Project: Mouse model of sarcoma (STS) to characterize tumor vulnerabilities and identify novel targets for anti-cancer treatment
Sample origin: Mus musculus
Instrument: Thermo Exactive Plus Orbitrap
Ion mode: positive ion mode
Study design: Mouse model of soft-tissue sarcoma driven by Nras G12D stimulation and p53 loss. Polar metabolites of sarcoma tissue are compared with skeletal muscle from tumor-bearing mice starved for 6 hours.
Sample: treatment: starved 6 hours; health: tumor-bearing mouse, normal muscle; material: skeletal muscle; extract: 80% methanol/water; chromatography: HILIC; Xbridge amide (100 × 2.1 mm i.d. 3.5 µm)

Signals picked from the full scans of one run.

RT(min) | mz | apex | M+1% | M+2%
1.80 | 229.137 | 3.4e6 | 12 | 5
1.80 | 178.036 | 2.1e6 | 6 | 9
1.80 | 88.022 | 1.6e6 | 4 | 5
1.80 | 278.248 | 1.1e6 | 19 | -
1.80 | 306.280 | 9.5e5 | 18 | -
1.80 | 296.259 | 9.2e5 | 20 | -
1.80 | 360.327 | 6.0e5 | 23 | -
1.80 | 203.122 | 5.6e5 | - | -
1.82 | 199.181 | 6.3e6 | 11 | -
1.82 | 243.128 | 7.6e5 | 10 | -
1.82 | 256.170 | 5.4e5 | 17 | -
1.82 | 298.275 | 5.0e5 | 15 | -
1.84 | 280.264 | 3.7e6 | 19 | 1
1.84 | 371.249 | 1.8e6 | 28 | -
1.84 | 228.196 | 1.6e6 | 14 | -
1.84 | 221.075 | 1.6e6 | 13 | 4
1.84 | 179.064 | 1.5e6 | 9 | -
1.84 | 306.243 | 7.6e5 | 22 | -
1.86 | 171.149 | 2.7e7 | 10 | -
1.86 | 352.321 | 1.4e6 | - | -
1.86 | 336.327 | 1.2e6 | 24 | -
1.86 | 175.090 | 6.3e5 | - | -
1.86 | 504.338 | 5.9e5 | 40 | -
1.86 | 300.200 | 5.6e5 | 32 | -
1.88 | 213.160 | 1.5e7 | 11 | -
1.90 | 440.316 | 1.2e6 | 29 | -
1.90 | 226.181 | 9.9e5 | 15 | -
1.90 | 320.259 | 8.9e5 | 23 | -
1.90 | 244.191 | 5.2e5 | - | -
1.92 | 157.134 | 7.5e5 | 9 | -
1.92 | 258.149 | 7.3e5 | 19 | -
1.94 | 140.002 | 1.6e6 | 9 | -
1.94 | 124.025 | 1.6e6 | 4 | -
1.94 | 165.051 | 1.1e6 | 4 | 14
1.94 | 163.039 | 6.9e5 | 10 | -
1.96 | 118.086 | 4.8e6 | 5 | -
1.96 | 98.975 | 2.7e6 | 4 | -
1.96 | 142.035 | 1.8e6 | 4 | 14
1.96 | 316.212 | 1.0e6 | 18 | -
1.96 | 194.082 | 7.6e5 | 12 | -
1.96 | 194.118 | 7.3e5 | - | -
1.96 | 136.062 | 6.2e5 | 6 | -
1.96 | 101.071 | 5.9e5 | - | -
1.96 | 158.013 | 4.9e5 | 11 | -
2.02 | 282.280 | 1.0e7 | 20 | 2
2.02 | 300.290 | 9.9e6 | 18 | 2
2.02 | 256.264 | 1.9e6 | 17 | -
2.02 | 350.306 | 1.0e6 | 22 | -
2.08 | 308.295 | 2.6e6 | 20 | 2
2.17 | 220.118 | 1.8e6 | 10 | -
2.21 | 326.306 | 2.3e6 | 22 | 6
2.21 | 239.149 | 1.0e6 | - | -
2.23 | 328.321 | 2.1e7 | 22 | 2
2.23 | 123.055 | 9.8e6 | 6 | -
2.23 | 362.342 | 3.0e6 | 24 | 3
2.25 | 425.374 | 8.4e5 | 27 | 4
2.31 | 284.295 | 9.5e6 | 19 | 2
2.31 | 310.311 | 8.3e6 | 21 | 2
2.33 | 336.326 | 1.6e6 | 22 | -
2.41 | 101.060 | 1.4e6 | - | -
2.45 | 112.896 | 9.8e5 | - | -
2.49 | 364.358 | 2.0e6 | 27 | 4
2.51 | 526.362 | 4.8e5 | 63 | -
2.53 | 83.049 | 1.7e6 | 7 | -
2.53 | 96.922 | 5.4e5 | - | -
2.55 | 393.298 | 2.6e6 | 25 | 3
2.55 | 409.272 | 2.5e6 | 25 | 5
2.55 | 241.180 | 1.5e6 | 16 | -
2.57 | 371.316 | 1.2e8 | 24 | 3
2.57 | 388.342 | 1.7e7 | 24 | 3
2.57 | 259.191 | 6.2e6 | 13 | 1
2.57 | 101.060 | 4.0e6 | 5 | -
2.57 | 129.055 | 3.7e6 | 7 | 1
2.57 | 111.044 | 2.3e6 | 6 | -
2.57 | 416.374 | 1.6e6 | 25 | -
2.57 | 147.065 | 1.6e6 | 8 | -
2.57 | 354.337 | 8.4e5 | 24 | -
2.59 | 453.405 | 6.9e5 | 33 | 6
2.61 | 338.342 | 2.2e7 | 24 | 3
2.63 | 675.676 | 2.0e6 | 51 | 13
2.65 | 577.519 | 5.7e5 | 37 | 9
2.67 | 452.374 | 2.6e6 | 29 | -
2.67 | 448.342 | 1.1e6 | 28 | -
2.67 | 143.118 | 1.1e6 | - | -
2.67 | 114.091 | 9.3e5 | 5 | -
2.67 | 100.076 | 8.2e5 | - | -
2.67 | 117.102 | 6.0e5 | - | -
2.67 | 253.165 | 5.8e5 | - | -
2.67 | 96.044 | 5.0e5 | - | -
2.69 | 123.055 | 1.1e8 | 9 | -
2.69 | 426.358 | 2.5e7 | 26 | -
2.69 | 424.342 | 2.1e7 | 28 | -
2.69 | 400.342 | 1.9e7 | 24 | 3
2.69 | 398.327 | 9.1e6 | 24 | -
2.69 | 428.374 | 5.2e6 | 27 | 4
2.69 | 89.071 | 2.2e6 | - | -
2.69 | 256.851 | 1.7e6 | 44 | -
2.69 | 422.327 | 1.5e6 | 26 | -
2.69 | 454.390 | 1.5e6 | 31 | -
2.69 | 627.535 | 1.3e6 | 43 | 13
